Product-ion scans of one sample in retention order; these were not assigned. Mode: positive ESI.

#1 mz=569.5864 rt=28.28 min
245.7706 4
277.0458 5
284.2942 67
285.2975 100
286.3004 51
291.2808 4
308.6735 5
380.0581 4
496.2225 4

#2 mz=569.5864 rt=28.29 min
284.2831 50
285.2693 100
286.2729 47

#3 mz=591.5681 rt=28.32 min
306.3299 28
307.3271 66
308.3467 24
309.2469 7
341.3539 8
393.2722 12
449.3786 6
462.3752 6
465.3154 11
501.4608 9
532.7564 8
573.4579 100
574.3312 57
582.4919 13

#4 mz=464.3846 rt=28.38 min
124.9241 100
184.0393 86
239.0815 19
240.0801 18
311.3470 25
394.4091 14
418.5112 15
419.3764 54
420.3590 28
421.3504 21
429.3200 16
446.4350 69
447.3401 47
455.7520 20

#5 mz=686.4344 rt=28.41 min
403.2421 20
545.4617 100
546.5347 44
588.2778 9
606.5632 9
621.2901 6
623.6323 15
624.4827 11
626.7309 7
629.5293 7
631.2632 66
665.0687 9
668.3575 34
669.7004 12

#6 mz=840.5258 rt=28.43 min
184.0710 11
556.2961 5
572.3240 5
655.6676 7
699.6194 21
710.6311 5
742.6638 6
753.7723 5
781.5409 13
797.3049 15
804.5071 20
822.6033 100
823.4725 6
826.3625 6

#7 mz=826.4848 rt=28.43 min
184.0729 100
220.0516 4
303.1251 6
505.3060 4
643.4216 16
684.3409 5
750.3872 4
767.4144 30

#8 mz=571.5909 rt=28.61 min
166.0392 18
279.2786 20
313.1461 31
325.2517 18
341.1435 87
341.8252 20
463.3482 26
485.9043 44
505.5447 30
513.2017 45
519.8546 18
526.9597 18
535.8975 19
553.4283 100

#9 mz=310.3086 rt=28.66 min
135.1186 6
146.1718 21
149.0947 11
184.2106 12
275.3153 35
293.3182 100

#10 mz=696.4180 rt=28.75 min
214.1994 4
258.1612 15
263.0999 12
341.3353 5
356.0960 7
412.2027 26
430.2227 34
490.4059 6
547.5638 34
551.5599 7
598.5522 100
616.5206 10
637.4584 8
678.0711 14

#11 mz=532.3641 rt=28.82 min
110.0602 3
135.0803 8
149.0953 3
191.1425 29
213.1246 60
319.1095 7
342.1406 4
369.3371 4
375.1711 100
431.2336 57
471.2852 4
487.2966 13
489.2935 36

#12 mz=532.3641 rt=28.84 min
410.1892 3
431.2073 19
471.4365 10
487.2362 100
489.3621 10
514.4603 9
515.3381 6

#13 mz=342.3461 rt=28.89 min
95.1303 40
109.1220 27
111.0580 24
137.1094 30
165.9798 17
171.0912 16
260.0812 18
268.3173 58
270.3183 33
285.2696 23
286.2649 71
297.2724 94
324.2806 100
325.2622 84

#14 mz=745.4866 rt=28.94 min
191.0724 67
325.3154 5
410.1523 27
508.2903 9
532.2498 37
554.2358 17
555.3265 30
588.2826 29
643.5999 8
644.4619 100
647.5444 6
699.7677 12
700.4637 90
727.6814 8

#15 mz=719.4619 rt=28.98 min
192.1378 4
437.1903 4
463.3190 5
500.2671 7
501.3815 3
534.2530 4
578.6861 4
590.4312 4
621.6161 17
645.5236 7
646.4089 28
676.6338 5
701.7823 15
702.5229 100

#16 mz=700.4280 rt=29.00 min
191.0511 23
263.9990 9
410.1936 28
466.0427 5
478.2020 5
482.2218 27
532.2968 9
587.4551 6
588.3641 23
602.3427 5
642.2170 5
644.2925 100
664.2712 4
682.6426 7

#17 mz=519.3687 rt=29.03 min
362.1871 75
418.2497 100
474.3124 40

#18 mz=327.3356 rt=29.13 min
95.0856 5
98.9841 100
128.0882 4
133.0845 7
147.1140 4
174.9920 27
198.8090 4
215.0714 5
233.0362 10
251.0461 5
266.9878 5
327.3392 15

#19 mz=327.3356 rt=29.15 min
113.1339 6
131.0510 5
133.0392 3
174.9098 18
177.0898 3
250.9305 100
253.2081 5
255.2118 7
267.1191 6
281.2634 20
283.1488 5
285.1534 4
291.1527 4
309.1556 33

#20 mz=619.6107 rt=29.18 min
161.1131 35
239.1115 43
279.2500 55
310.1218 54
313.1085 41
335.0175 32
339.3262 57
341.1754 33
490.4100 50
501.2672 37
559.4960 50
562.2856 39
589.0293 37
601.3004 100

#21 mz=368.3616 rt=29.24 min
106.0584 8
239.2144 11
253.1749 8
256.2359 14
284.2044 11
305.2014 7
307.2491 10
309.1486 16
326.3127 25
326.9916 11
333.3616 10
336.2487 18
350.2133 100
351.2607 35

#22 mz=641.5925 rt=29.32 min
233.2254 26
301.2022 23
315.2761 34
341.3140 51
375.2276 24
491.1484 35
497.1802 27
556.2977 46
582.4208 64
585.3130 64
598.4026 22
617.0672 30
623.6303 100
624.5899 35

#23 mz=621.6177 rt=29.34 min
183.9964 5
294.2311 4
310.2169 62
311.2542 100
312.2814 55
341.3642 3
393.2392 4
473.1102 4
536.3481 8
537.2059 4
547.4073 3
565.3955 7
603.5620 15
604.3436 5

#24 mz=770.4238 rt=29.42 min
205.9753 4
223.0273 12
341.2871 3
548.3343 19
629.5040 19
647.5428 13
727.3668 100
753.4871 7

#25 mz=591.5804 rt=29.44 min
282.2226 75
310.2916 100
573.5550 6
574.5513 9

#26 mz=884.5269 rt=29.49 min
341.2242 5
421.2998 5
600.2045 7
624.5272 15
681.5931 9
699.4767 31
797.4943 66
825.3596 9
841.2504 6
848.5436 17
852.6733 5
866.5759 83
867.5546 7
884.5170 100

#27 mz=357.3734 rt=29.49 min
114.8572 6
115.0388 100
117.8981 6
128.9535 12
129.1708 7
243.9396 6
247.2455 7
257.2797 7
268.9957 12
283.7754 6
285.0090 12
286.0128 8
287.0062 72
336.3527 6

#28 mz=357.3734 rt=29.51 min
112.9871 13
115.0009 44
132.9975 17
226.8467 11
245.0840 55
259.0821 7
267.8818 18
268.9976 28
272.0503 9
287.0610 12
297.2243 9
301.0494 7
311.2797 23
339.2277 100

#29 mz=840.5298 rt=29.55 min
109.0646 5
120.9657 4
142.0263 5
147.0799 5
157.1008 4
184.0729 100
207.9974 22
310.3099 13
341.3039 44
583.4354 6
633.5804 4
663.4996 6
681.5068 12
699.5149 6

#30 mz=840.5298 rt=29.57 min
310.2477 3
341.2336 7
655.5623 12
663.5371 7
681.5593 8
699.5143 11
724.5201 3
742.5840 4
753.5212 3
761.4814 4
779.4553 4
786.5304 3
804.4884 19
822.5393 100

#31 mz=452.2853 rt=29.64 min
95.9770 55
109.1007 70
142.9387 100
159.2065 57
163.1289 69
191.1420 78
227.8378 58
332.7699 62
346.8782 49
376.8119 59
400.0155 57

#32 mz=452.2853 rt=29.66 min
210.2104 8
299.1439 6
370.0727 6
373.3033 7
389.2899 9
392.3979 9
394.1602 17
396.2905 8
407.1758 100
420.3651 7
429.9771 7
434.0487 33
434.8808 15
435.4885 89

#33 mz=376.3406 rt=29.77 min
135.0450 6
151.0403 19
152.1859 6
251.2231 6
282.9326 14
290.7551 22
313.1689 17
319.0779 9
320.3156 17
321.0177 9
331.1305 8
348.2378 11
358.4236 41
376.3425 100

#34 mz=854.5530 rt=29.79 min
184.0130 17
400.2477 5
478.3726 5
496.3441 16
542.3618 5
620.5183 4
636.4784 7
713.5544 3
811.5856 5
818.5627 13
836.5656 100

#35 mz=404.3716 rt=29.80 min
137.0182 29
138.0213 5
329.2422 15
330.2456 100
369.3163 4
387.2688 6
404.3753 11

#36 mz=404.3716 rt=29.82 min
136.9898 13
329.3756 17
330.2419 100
341.2083 5
386.2487 10
387.3315 15

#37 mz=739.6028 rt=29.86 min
179.1173 43
317.3389 35
332.3740 46
333.2037 40
376.3611 40
598.5822 52
615.3943 45
619.7367 81
641.5944 41
654.3163 72
681.4789 83
717.0940 49
721.4166 100
722.6748 67

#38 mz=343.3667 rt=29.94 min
109.1429 20
111.0477 22
167.1256 15
221.0935 22
227.0830 13
243.1859 11
268.3228 14
269.2974 71
283.2460 21
286.3086 26
287.3301 100
293.3673 27
294.3432 13
311.2159 91

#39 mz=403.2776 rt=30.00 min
137.0182 28
320.2141 4
329.2421 100
386.2607 6
403.2820 23

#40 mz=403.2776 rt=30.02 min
136.9568 15
320.2340 5
329.2037 100
386.3429 13

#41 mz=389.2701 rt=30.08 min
170.0391 8
186.1887 3
206.0329 28
250.2433 4
306.1527 47
372.2458 100

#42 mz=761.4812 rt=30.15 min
183.9673 27
185.0527 5
203.0637 4
219.0634 100
281.0616 5
403.2885 6
576.3424 11
620.5591 19
632.1435 13
663.3884 8
687.6167 7
688.5038 15
743.4265 25
744.4718 23

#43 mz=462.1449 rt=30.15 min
90.1021 41
94.9797 34
167.0456 38
213.9417 38
219.1618 50
221.1245 42
226.7560 38
233.0823 100
245.7447 44
249.1152 57
254.0304 38
310.3023 35
341.0161 80
359.0262 68

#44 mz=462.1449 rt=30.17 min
233.0435 8
249.0618 12
377.4593 13
388.0240 10
390.3752 15
398.4044 28
399.1868 9
404.4026 17
415.3791 9
417.1453 10
420.3618 8
443.3884 51
444.3887 100
445.1689 69

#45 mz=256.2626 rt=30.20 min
88.1013 13
102.0792 19
116.1484 20
123.1320 6
142.1302 7
196.1315 5
200.1604 7
201.1067 5
220.1831 8
221.0016 8
238.2568 16
239.2492 7
253.2884 4
256.2596 100

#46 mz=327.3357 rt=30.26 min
175.0355 10
215.1843 3
235.2434 4
239.2268 10
250.9755 100
255.1646 3
267.3027 11
271.2320 5
281.1905 27
282.2596 6
285.2653 5
291.3507 3
309.2611 26
310.2426 4

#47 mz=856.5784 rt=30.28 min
183.9620 10
660.5358 3
715.6146 5
733.6250 4
769.5181 15
795.3981 3
813.4872 6
820.5220 35
838.5690 100

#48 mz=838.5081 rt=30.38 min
184.0730 100
207.9976 6
339.1943 5
341.3043 36
425.3262 5
653.5456 5
655.4817 3
661.4739 5
679.4910 14
697.5014 48
715.5114 5
777.4742 6
795.4772 15

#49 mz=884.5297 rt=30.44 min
91.0539 5
155.0104 4
184.0729 100
185.0776 3
186.0164 6
341.3039 36
421.1948 5
465.2318 3
465.3557 3
513.2320 4
600.2250 3
699.5154 6
797.5048 44
866.4845 6

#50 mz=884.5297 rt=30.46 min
552.3918 10
624.4907 8
650.4049 12
663.4890 6
681.5813 15
699.5947 34
779.3951 7
796.5566 6
797.5259 87
825.4984 12
848.4457 16
865.8776 10
866.5261 100
867.5084 8

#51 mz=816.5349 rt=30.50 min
341.2032 5
631.5079 6
639.5316 7
657.5304 10
675.4789 19
716.5510 6
718.5227 3
729.4563 6
737.5587 5
755.5195 7
773.4015 13
780.5844 19
798.5082 100
799.5950 62

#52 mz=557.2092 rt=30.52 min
183.0493 13
339.9374 11
538.8395 4
540.1245 100

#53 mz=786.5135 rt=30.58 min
94.9370 6
102.9688 6
146.9863 6
150.9813 7
184.0728 100
207.9971 10
209.9916 6
291.0214 6
341.3015 8
344.3224 6
357.1013 7
476.9939 6
645.4150 11
654.7835 7

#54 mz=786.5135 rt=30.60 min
184.0639 12
221.0794 9
473.3657 6
562.3712 8
601.6312 41
645.4306 47
663.5977 14
688.6332 23
699.5302 6
727.4534 10
730.4928 12
743.3505 100
768.4850 40
769.4044 8

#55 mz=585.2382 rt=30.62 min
171.1248 8
341.3227 18
391.3979 10
427.8298 8
438.4104 9
511.3492 10
521.5236 100
522.4557 56
527.1379 10
539.4174 34
540.4472 22
567.3709 50
568.3841 24
577.0098 29

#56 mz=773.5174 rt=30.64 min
225.1214 4
342.3354 4
548.2619 5
549.3918 9
632.4352 15
650.5278 4
675.5446 13
728.9277 4
730.3434 100
755.6862 8
756.5837 20

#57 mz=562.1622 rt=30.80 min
270.2065 18
305.3228 16
334.3522 22
361.2343 100
362.2547 16
491.4048 15
501.5985 21
503.5399 17
505.2948 14
516.5732 13
525.3356 13
543.4544 59
544.4838 86
545.5694 13

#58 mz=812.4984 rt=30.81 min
95.0854 6
120.9659 20
142.0262 22
184.0730 60
207.9977 100
313.2733 36
340.1149 7
341.3039 6
449.3621 9
578.3460 6
605.5488 23
627.5331 9
629.4763 11
769.4249 6

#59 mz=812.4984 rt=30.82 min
208.0031 16
578.3271 34
590.4323 21
605.5687 26
627.5949 15
653.6030 21
671.5240 30
714.6467 20
725.6051 29
751.5150 18
753.5420 43
769.4176 45
776.5972 17
794.5151 100

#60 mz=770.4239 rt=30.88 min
206.0868 5
223.0228 9
341.3361 3
548.4004 20
629.4900 17
647.4539 13
711.5426 3
727.3757 100
753.5179 5

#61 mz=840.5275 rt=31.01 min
120.9661 6
184.0731 100
207.9977 35
310.3096 5
341.3044 36
557.4188 5
633.5802 8
655.5633 6
657.5073 19
663.4926 4
681.5050 19
699.5142 18
779.4780 6
797.4900 5

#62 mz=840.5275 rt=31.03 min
341.3429 7
633.6056 8
655.6282 9
681.4604 10
699.5541 40
742.6643 7
753.6096 8
779.5538 6
781.4857 34
796.5811 5
797.5165 41
804.6316 17
822.5411 100
823.2894 6

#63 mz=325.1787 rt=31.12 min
142.0634 5
170.1834 5
184.1090 4
207.1877 6
212.2135 11
223.2303 4
226.2693 10
240.2478 5
255.2750 4
269.2808 7
289.2468 44
290.2512 29
307.2985 100
308.3332 43

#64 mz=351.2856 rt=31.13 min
154.0134 8
199.0287 12
227.2870 11
267.1389 20
275.0445 11
282.2310 16
291.1078 29
292.2424 9
298.1611 9
309.0781 15
316.2624 19
333.2440 100
334.3830 45
348.9123 15

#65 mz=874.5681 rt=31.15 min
183.9518 16
506.4710 5
524.5732 6
660.2894 6
678.5260 6
689.6150 23
733.3641 12
751.6323 6
787.4471 21
815.5308 39
831.4347 10
838.6967 19
856.5393 100
857.6256 8

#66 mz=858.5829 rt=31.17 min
183.9637 12
207.8938 5
524.3608 15
574.2775 3
651.5236 10
673.5186 49
700.5387 7
718.5155 13
760.5867 8
771.4664 30
799.5092 11
822.5834 18
840.5742 100
841.3287 4

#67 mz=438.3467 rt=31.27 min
260.1603 3
392.3048 22
393.2247 100
420.2609 16
421.3719 6

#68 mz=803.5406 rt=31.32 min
95.0864 5
184.0727 100
185.0767 12
196.7665 5
205.8323 5
284.2968 5
298.6882 5
365.8640 5
463.2191 7
485.3812 4
662.4794 23
679.4894 23
705.5073 8
785.4705 6

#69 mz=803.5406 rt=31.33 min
327.0230 4
519.1702 5
531.7227 4
536.9929 7
599.4372 4
627.6866 7
662.5802 25
705.5168 10
744.4445 4
760.5164 27
767.6746 12
785.4440 100
786.4192 6
787.2739 5

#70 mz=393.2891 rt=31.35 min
114.0192 17
149.0286 56
149.9907 61
150.9775 25
155.0746 14
191.0644 13
219.1674 13
279.1553 18
280.1465 54
281.2147 78
350.0726 15
357.3360 15
375.2434 100
376.3612 13

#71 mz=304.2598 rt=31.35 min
194.8454 3
304.2607 100

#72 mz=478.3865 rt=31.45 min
124.9995 100
163.8292 18
184.0730 97
305.0357 27
368.7089 20
410.8573 26

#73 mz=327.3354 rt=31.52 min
175.0715 7
183.2012 5
211.1944 5
215.0448 4
243.1244 4
250.9361 100
267.1531 12
267.9291 7
271.0737 7
281.3050 22
285.1867 6
291.1051 8
309.1618 45
310.0799 6

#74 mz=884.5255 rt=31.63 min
105.0697 4
124.9369 8
124.9996 7
142.9480 4
167.9792 27
184.0729 100
226.0208 5
341.3044 19
421.1953 14
465.2330 25
508.2768 9
513.2322 23
600.2292 11
797.5063 32

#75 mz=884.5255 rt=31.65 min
341.2144 7
524.4539 7
600.2714 13
601.4587 6
650.4763 6
681.6848 8
699.5315 32
797.5004 100
823.6592 8
825.5947 11
841.6062 6
848.5896 18
866.5065 99
867.4279 8

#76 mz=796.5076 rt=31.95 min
184.0983 18
364.2407 7
405.4124 7
433.3697 10
590.3456 8
655.5772 87
673.6118 19
737.4957 41
751.9460 12
752.6965 19
753.5730 27
760.4753 10
778.5114 100
779.4849 23

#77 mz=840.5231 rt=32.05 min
109.1008 3
120.9658 7
184.0729 100
185.0766 4
207.9976 42
294.3162 4
341.3040 20
633.5770 9
655.5667 7
657.5157 3
681.5033 11
699.5134 15
779.4850 3
781.4269 15

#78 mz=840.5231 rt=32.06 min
207.9924 4
572.2540 5
633.6453 5
655.6368 20
681.5942 7
699.5043 32
717.5710 5
742.4570 6
753.5391 7
779.5386 7
781.4365 33
797.6182 13
804.4309 22
822.5367 100

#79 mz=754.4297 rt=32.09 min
206.0902 4
223.0952 14
264.0373 5
363.2262 8
443.1040 7
448.2153 7
461.1658 9
532.3614 13
613.4978 13
631.4321 54
655.5275 4
711.4470 100
736.4585 9
737.4611 8

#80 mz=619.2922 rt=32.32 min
361.0840 6
417.2145 5
473.4022 3
507.1448 9
533.2853 3
563.2672 40
589.2825 56
619.2838 100

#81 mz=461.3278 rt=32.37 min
206.0367 5
208.0746 8
322.2935 33
360.2518 8
378.2666 25
443.3505 65
444.3148 100

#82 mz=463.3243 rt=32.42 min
208.0195 6
210.0319 5
322.2843 27
323.3094 12
361.2435 3
362.2183 6
379.2430 9
380.2381 19
444.3626 31
445.3348 100
446.2925 72

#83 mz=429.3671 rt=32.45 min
98.9841 100
149.0446 8
206.0728 6
208.9525 50
318.9209 9
341.0171 17
346.2288 10
359.0276 26
412.2756 13

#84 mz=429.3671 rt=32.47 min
208.8704 9
297.2897 3
318.8554 100
340.9858 23
346.2116 4
411.3580 5
412.3220 17

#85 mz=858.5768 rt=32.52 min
120.9659 8
184.0730 100
207.9976 47
651.5332 8
673.5147 16
771.4839 3
858.5864 3

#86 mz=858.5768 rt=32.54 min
184.0493 7
207.9163 9
524.4586 8
651.5937 16
673.5446 71
702.5355 4
718.5293 7
760.6877 9
771.5598 44
815.5189 3
822.5354 10
840.5881 100
841.5977 5

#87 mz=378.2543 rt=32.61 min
140.0171 11
141.0574 5
167.1738 12
202.1357 16
208.0450 9
217.9683 17
232.9022 35
264.0139 16
292.8209 100
303.7533 5
318.9423 31
321.9740 18
360.4287 75
361.1307 5

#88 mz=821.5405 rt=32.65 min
184.0729 100
185.0766 8
384.1517 14
385.1547 8
603.3237 8
680.4875 6
697.5016 8

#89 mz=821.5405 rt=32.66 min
184.0437 43
384.2320 49
385.2119 26
602.4166 48
603.3528 100
604.3557 15
680.6003 88
697.5516 18
698.5986 18
723.6646 25
760.4644 15
778.4365 50
785.4995 14
803.5168 92

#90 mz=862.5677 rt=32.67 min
107.0489 26
120.9656 15
163.1112 40
184.0728 50
207.9975 73
219.1734 39
220.1772 17
655.5610 17
703.4910 16
721.4992 100
739.5095 16
775.5206 81
801.4642 14
819.4744 56

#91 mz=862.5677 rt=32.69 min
498.2258 10
592.2087 46
593.2723 72
648.5631 9
649.4130 11
655.6400 15
677.6321 27
721.5586 36
739.5800 21
775.5199 92
803.6024 17
819.4823 100
826.4530 18
844.5171 47

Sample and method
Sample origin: Mus musculus
MS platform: LTQ Orbitrap Velos
Preparation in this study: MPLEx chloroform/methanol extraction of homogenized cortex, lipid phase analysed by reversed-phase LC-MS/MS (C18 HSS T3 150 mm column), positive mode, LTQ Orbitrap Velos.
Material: brain cortex
Time: 1 days
Treatment: wild-type West Nile virus
Method: LC-MS/MS lipidomics, positive mode, C18 150 mm
Strain: C57BL/6J
Extract: MPLEx chloroform/methanol, lipid phase
Data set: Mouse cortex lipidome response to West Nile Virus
